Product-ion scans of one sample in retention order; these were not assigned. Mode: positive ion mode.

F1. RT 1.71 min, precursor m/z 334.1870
(95.104 8)
(97.049 31)
(99.138 24)
(101.076 47)
(111.142 14)
(113.043 29)
(115.097 27)
(123.037 20)
(125.147 7)
(131.163 11)
(141.155 9)
(149.077 28)
(155.143 8)
(157.106 13)
(167.073 21)
(169.173 30)
(171.199 43)
(204.142 8)
(229.231 10)
(242.992 11)
(257.165 16)
(259.172 6)
(267.211 9)
(271.112 13)
(275.101 6)
(299.143 27)
(316.198 45)
(317.137 100)

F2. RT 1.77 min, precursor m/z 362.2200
(95.077 4)
(97.094 11)
(99.113 14)
(101.099 9)
(111.141 6)
(113.090 11)
(115.089 5)
(123.124 12)
(136.995 5)
(139.018 3)
(157.036 17)
(171.136 4)
(201.067 3)
(215.139 5)
(229.075 3)
(232.157 4)
(266.067 3)
(275.089 3)
(281.012 7)
(298.970 9)
(302.011 6)
(303.013 11)
(305.192 3)
(318.241 6)
(319.155 3)
(327.100 24)
(343.972 30)
(345.122 100)

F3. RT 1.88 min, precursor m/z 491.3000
(227.248 12)
(285.167 18)
(300.167 12)
(355.180 12)
(359.221 17)
(361.057 21)
(371.120 24)
(387.124 14)
(393.110 23)
(397.385 13)
(401.174 14)
(403.087 33)
(407.072 19)
(409.212 18)
(416.439 14)
(417.270 24)
(429.367 18)
(431.093 51)
(432.177 14)
(433.282 47)
(435.224 19)
(445.389 14)
(447.319 23)
(455.172 20)
(456.279 41)
(473.128 100)
(474.211 74)
(482.212 14)

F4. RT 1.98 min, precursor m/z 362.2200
(97.056 10)
(99.115 10)
(101.115 3)
(111.052 7)
(113.147 7)
(115.148 6)
(123.128 6)
(127.046 3)
(151.175 3)
(153.147 3)
(157.018 11)
(167.196 3)
(169.090 3)
(215.199 2)
(232.189 4)
(260.967 3)
(275.111 4)
(285.262 11)
(295.243 3)
(299.143 5)
(301.219 3)
(302.094 3)
(303.047 5)
(304.184 3)
(305.138 4)
(327.249 15)
(343.292 3)
(345.317 100)

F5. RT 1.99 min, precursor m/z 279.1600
(109.065 8)
(109.102 5)
(111.044 9)
(121.102 6)
(123.081 12)
(135.082 7)
(137.097 16)
(139.076 6)
(149.024 67)
(149.133 5)
(151.113 6)
(191.106 11)
(191.144 6)
(201.092 7)
(201.128 5)
(219.103 8)
(219.139 8)
(221.117 12)
(221.153 5)
(233.118 8)
(233.155 10)
(243.139 7)
(252.931 6)
(261.112 10)
(261.149 17)
(261.185 7)
(261.220 9)
(279.158 100)

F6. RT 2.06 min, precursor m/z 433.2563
(169.076 6)
(211.098 13)
(275.118 6)
(289.218 9)
(295.139 5)
(301.018 8)
(303.200 7)
(305.307 5)
(313.075 9)
(318.987 9)
(320.983 22)
(322.964 37)
(333.235 8)
(345.126 25)
(348.972 5)
(350.980 6)
(373.057 28)
(375.197 22)
(387.187 11)
(388.287 9)
(389.242 27)
(391.100 10)
(392.213 6)
(397.299 13)
(398.217 9)
(415.166 100)
(416.224 69)
(427.351 13)

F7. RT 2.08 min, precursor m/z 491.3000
(285.136 10)
(333.306 11)
(343.171 12)
(355.043 11)
(361.165 13)
(371.284 21)
(377.233 7)
(387.344 7)
(391.253 8)
(393.078 9)
(401.057 8)
(403.146 18)
(429.182 7)
(430.467 10)
(431.150 46)
(432.772 7)
(433.397 15)
(435.306 8)
(444.790 9)
(447.244 14)
(455.260 13)
(456.292 16)
(460.398 12)
(472.578 13)
(473.269 100)
(474.267 75)
(482.237 21)
(483.134 23)

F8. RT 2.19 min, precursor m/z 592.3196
(191.083 2)
(235.114 3)
(279.151 2)
(323.110 4)
(367.215 3)
(411.291 2)
(529.297 9)
(557.298 25)
(573.790 4)
(575.287 100)
(583.114 13)
(583.898 4)

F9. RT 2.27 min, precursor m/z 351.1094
(114.968 7)
(133.094 4)
(138.121 4)
(147.125 3)
(153.156 7)
(162.977 5)
(169.181 9)
(209.218 4)
(210.258 17)
(218.268 54)
(218.963 10)
(220.154 4)
(241.272 7)
(245.151 8)
(251.248 3)
(252.873 7)
(265.169 9)
(279.261 7)
(291.234 6)
(293.045 55)
(295.204 9)
(305.339 16)
(307.258 3)
(319.040 10)
(331.333 10)
(332.294 51)
(333.268 100)
(334.266 8)

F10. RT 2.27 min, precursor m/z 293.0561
(197.064 40)
(215.065 96)
(243.016 13)
(261.015 100)
(275.013 57)

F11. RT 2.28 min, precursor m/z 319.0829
(93.124 93)
(94.993 94)
(95.090 88)
(131.157 89)
(189.059 96)
(226.818 93)
(229.834 86)
(312.203 98)
(315.080 100)

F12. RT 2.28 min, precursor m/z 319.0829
(97.025 8)
(99.137 12)
(101.037 12)
(133.015 10)
(157.140 30)
(173.137 16)
(177.222 52)
(195.115 10)
(199.238 64)
(201.168 34)
(221.036 100)
(225.099 12)
(228.162 7)
(243.286 53)
(255.217 22)
(258.181 9)
(259.138 17)
(261.009 7)
(273.302 8)
(283.144 23)
(287.131 34)
(296.236 41)
(298.257 8)
(300.183 21)
(301.144 69)
(302.154 40)
(309.193 7)
(310.286 45)

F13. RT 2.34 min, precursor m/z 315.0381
(136.114 13)
(187.134 5)
(196.131 4)
(219.089 10)
(252.862 3)
(255.201 12)
(269.242 6)
(271.037 3)
(272.164 5)
(279.351 6)
(280.209 5)
(282.912 100)
(286.148 3)
(287.187 11)
(296.072 15)
(297.160 69)
(298.152 37)

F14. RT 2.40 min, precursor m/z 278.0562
(198.969 2)
(200.113 13)
(218.261 2)
(220.250 2)
(246.073 15)
(260.190 9)
(261.015 100)

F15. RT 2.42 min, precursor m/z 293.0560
(197.048 40)
(215.045 94)
(229.113 2)
(243.023 17)
(261.015 100)
(275.036 58)

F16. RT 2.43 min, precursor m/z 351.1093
(99.080 12)
(115.091 4)
(134.126 4)
(139.004 4)
(171.212 24)
(174.937 7)
(191.114 4)
(209.165 9)
(210.068 31)
(211.061 6)
(218.141 29)
(219.032 13)
(239.171 5)
(245.154 6)
(250.721 9)
(267.165 10)
(272.255 4)
(278.336 9)
(278.939 5)
(291.219 12)
(293.143 100)
(303.264 8)
(306.993 9)
(308.132 30)
(309.257 4)
(319.135 6)
(333.253 62)
(334.006 9)

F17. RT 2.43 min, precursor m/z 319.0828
(103.882 34)
(109.039 41)
(133.088 48)
(165.157 36)
(180.938 33)
(259.013 100)
(294.058 41)
(298.908 36)
(305.308 42)
(314.931 41)

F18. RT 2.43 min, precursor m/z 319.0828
(96.122 10)
(115.097 10)
(142.967 15)
(155.897 13)
(157.167 10)
(169.109 11)
(177.011 15)
(183.014 7)
(199.087 37)
(199.880 16)
(206.173 13)
(234.264 10)
(235.180 10)
(255.206 8)
(258.924 100)
(261.195 8)
(263.010 22)
(265.167 37)
(276.141 15)
(283.226 25)
(286.173 18)
(287.135 25)
(296.338 22)
(297.749 7)
(301.244 58)
(302.148 13)
(307.865 8)
(310.214 15)

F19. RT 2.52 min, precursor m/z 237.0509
(87.073 3)
(119.016 14)
(131.080 4)
(141.096 2)
(149.111 3)
(162.135 2)
(163.192 16)
(167.206 3)
(177.130 3)
(178.972 4)
(181.131 3)
(204.089 2)
(205.136 100)
(209.134 3)
(219.122 21)
(220.195 3)

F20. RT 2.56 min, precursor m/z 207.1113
(116.068 18)
(123.151 8)
(131.078 61)
(132.053 4)
(133.133 18)
(135.094 13)
(143.070 4)
(145.188 17)
(147.154 18)
(161.065 24)
(163.129 12)
(164.200 52)
(165.079 100)
(177.131 5)
(179.154 27)
(188.240 13)
(189.160 76)

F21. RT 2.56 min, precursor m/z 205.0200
(103.095 3)
(104.105 6)
(109.059 2)
(115.996 2)
(118.123 3)
(131.036 68)
(133.126 10)
(139.138 3)
(145.068 4)
(146.089 3)
(148.160 4)
(149.107 13)
(159.110 6)
(160.155 10)
(161.149 16)
(162.132 5)
(163.143 44)
(163.868 3)
(173.217 14)
(177.206 11)
(187.143 16)
(188.132 100)

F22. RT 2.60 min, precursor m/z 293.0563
(129.012 13)
(197.017 39)
(215.038 99)
(242.992 14)
(260.986 100)
(275.015 60)

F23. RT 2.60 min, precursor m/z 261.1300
(117.010 1)
(147.021 1)
(165.032 3)
(183.042 17)
(225.097 1)
(229.003 16)
(243.019 1)
(261.132 100)

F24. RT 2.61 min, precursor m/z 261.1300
(165.057 3)
(183.053 96)
(225.165 2)
(229.028 100)
(243.120 2)

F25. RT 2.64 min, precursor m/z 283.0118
(133.030 89)
(165.133 4)
(177.149 100)
(195.146 12)
(208.131 7)
(221.151 15)
(239.210 11)
(251.141 4)
(265.203 27)

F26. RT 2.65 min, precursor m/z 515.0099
(104.993 33)
(186.996 100)
(269.000 50)

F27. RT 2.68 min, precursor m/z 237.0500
(119.009 10)
(123.056 4)
(146.166 3)
(163.200 29)
(173.039 8)
(177.122 6)
(193.174 2)
(195.241 5)
(205.132 100)
(207.169 2)
(218.102 2)
(219.191 14)

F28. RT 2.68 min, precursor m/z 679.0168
(104.992 11)
(186.996 48)
(269.000 100)

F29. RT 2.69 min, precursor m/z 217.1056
(111.035 5)
(121.143 4)
(127.080 3)
(129.139 8)
(132.086 3)
(140.140 2)
(153.150 8)
(154.122 9)
(155.102 85)
(156.097 2)
(157.171 4)
(158.084 4)
(169.169 2)
(171.149 7)
(173.078 67)
(175.228 3)
(185.201 8)
(186.977 3)
(199.120 100)

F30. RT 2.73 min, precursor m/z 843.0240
(514.928 15)
(596.931 5)
(678.932 100)
(760.331 6)
(761.000 33)

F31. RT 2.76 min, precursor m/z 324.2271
(249.188 100)

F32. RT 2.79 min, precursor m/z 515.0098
(104.993 31)
(186.996 100)
(269.000 45)

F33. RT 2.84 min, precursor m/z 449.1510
(128.954 2)
(260.994 9)
(337.025 53)
(393.088 100)
(449.147 13)

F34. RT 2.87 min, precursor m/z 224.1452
(136.107 3)
(137.113 7)
(163.095 12)
(163.118 4)
(164.102 33)
(164.124 9)
(165.108 11)
(205.106 34)
(206.112 100)
(207.118 33)

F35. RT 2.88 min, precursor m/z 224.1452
(205.193 35)
(206.140 100)
(207.091 35)

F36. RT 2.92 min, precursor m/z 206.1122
(148.141 5)
(163.186 10)
(164.127 100)
(174.149 6)

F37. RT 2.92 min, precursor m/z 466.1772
(96.076 3)
(119.088 3)
(128.954 17)
(164.919 5)
(173.853 3)
(187.168 3)
(236.977 3)
(286.336 3)
(337.025 22)
(380.875 4)
(381.200 3)
(393.088 100)
(422.143 3)
(449.149 9)

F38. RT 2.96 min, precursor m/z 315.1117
(85.111 5)
(121.075 5)
(133.145 11)
(165.158 19)
(169.141 5)
(177.117 6)
(183.135 5)
(187.241 15)
(209.212 10)
(211.181 5)
(215.195 7)
(217.151 10)
(226.211 25)
(227.182 10)
(233.101 9)
(244.253 11)
(245.211 6)
(255.079 34)
(257.154 10)
(269.254 24)
(271.183 12)
(273.190 5)
(279.188 12)
(283.219 33)
(287.200 12)
(296.258 10)
(297.148 100)
(298.254 30)

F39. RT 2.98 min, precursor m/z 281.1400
(163.095 4)
(164.102 2)
(173.080 2)
(188.091 7)
(189.097 8)
(204.100 2)
(205.106 19)
(206.112 20)
(220.117 46)
(221.123 100)
(248.112 6)
(249.118 12)
(281.142 5)

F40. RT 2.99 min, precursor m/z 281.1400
(204.126 3)
(205.139 17)
(206.134 16)
(220.151 8)
(221.128 18)
(248.175 53)
(249.099 100)
(263.130 6)
(281.136 2)

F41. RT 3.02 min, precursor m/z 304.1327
(98.920 7)
(140.122 94)
(143.099 5)
(169.010 4)
(175.195 5)
(185.126 4)
(206.130 11)
(207.039 28)
(225.125 4)
(227.182 6)
(241.220 6)
(243.125 28)
(244.188 28)
(245.140 7)
(246.142 7)
(251.217 6)
(258.208 8)
(261.150 6)
(271.149 28)
(272.214 45)
(285.140 30)
(286.162 58)
(287.082 100)

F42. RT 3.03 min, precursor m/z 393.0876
(337.064 100)
(375.221 2)

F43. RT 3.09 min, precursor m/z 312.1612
(183.137 6)
(279.187 74)
(280.154 100)
(293.298 4)
(294.236 4)
(295.129 2)

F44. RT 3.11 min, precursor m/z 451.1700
(165.032 9)
(175.016 2)
(231.079 4)
(313.122 3)
(321.030 3)
(331.132 61)
(339.041 11)
(369.185 6)
(377.093 28)
(387.195 57)
(395.103 100)
(433.156 49)
(451.165 71)

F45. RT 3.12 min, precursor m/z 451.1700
(331.156 3)
(387.158 49)
(391.037 2)
(394.185 4)
(395.080 100)
(433.121 45)

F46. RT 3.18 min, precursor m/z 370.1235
(150.104 3)
(156.096 8)
(202.179 3)
(281.175 4)
(294.212 11)
(311.274 47)
(312.239 28)
(322.170 100)
(338.105 39)
(351.222 5)
(352.210 11)
(353.184 11)

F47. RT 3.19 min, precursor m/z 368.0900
(152.108 1)
(184.124 1)
(305.199 1)
(308.115 1)
(309.109 1)
(310.192 1)
(311.377 1)
(315.272 2)
(322.343 1)
(323.171 1)
(324.036 1)
(325.057 1)
(332.234 1)
(333.250 5)
(334.096 1)
(335.107 1)
(336.191 1)
(349.297 2)
(350.195 5)
(351.195 20)
(368.093 100)

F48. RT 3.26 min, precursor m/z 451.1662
(331.150 4)
(387.171 51)
(391.189 2)
(395.048 100)
(395.785 2)
(433.163 46)

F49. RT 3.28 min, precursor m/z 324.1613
(99.135 17)
(124.036 7)
(210.246 11)
(226.159 7)
(236.192 12)
(246.253 17)
(247.227 10)
(248.202 29)
(250.171 7)
(253.164 9)
(262.108 15)
(263.215 13)
(264.133 27)
(265.201 31)
(266.264 9)
(267.123 8)
(278.278 16)
(280.138 13)
(281.075 8)
(283.090 9)
(288.113 14)
(289.260 7)
(291.150 83)
(292.186 24)
(294.214 9)
(305.284 12)
(306.208 100)
(307.164 48)

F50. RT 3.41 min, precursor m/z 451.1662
(331.126 4)
(387.189 50)
(391.016 2)
(395.064 100)
(433.192 43)

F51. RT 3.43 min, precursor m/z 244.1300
(102.092 3)
(169.062 2)
(170.055 100)
(188.066 37)
(193.140 3)
(244.129 27)

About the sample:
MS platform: LTQ Velos ETD
Run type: pooled QC
Method: LC-MS/MS lipidomics, positive mode
Title: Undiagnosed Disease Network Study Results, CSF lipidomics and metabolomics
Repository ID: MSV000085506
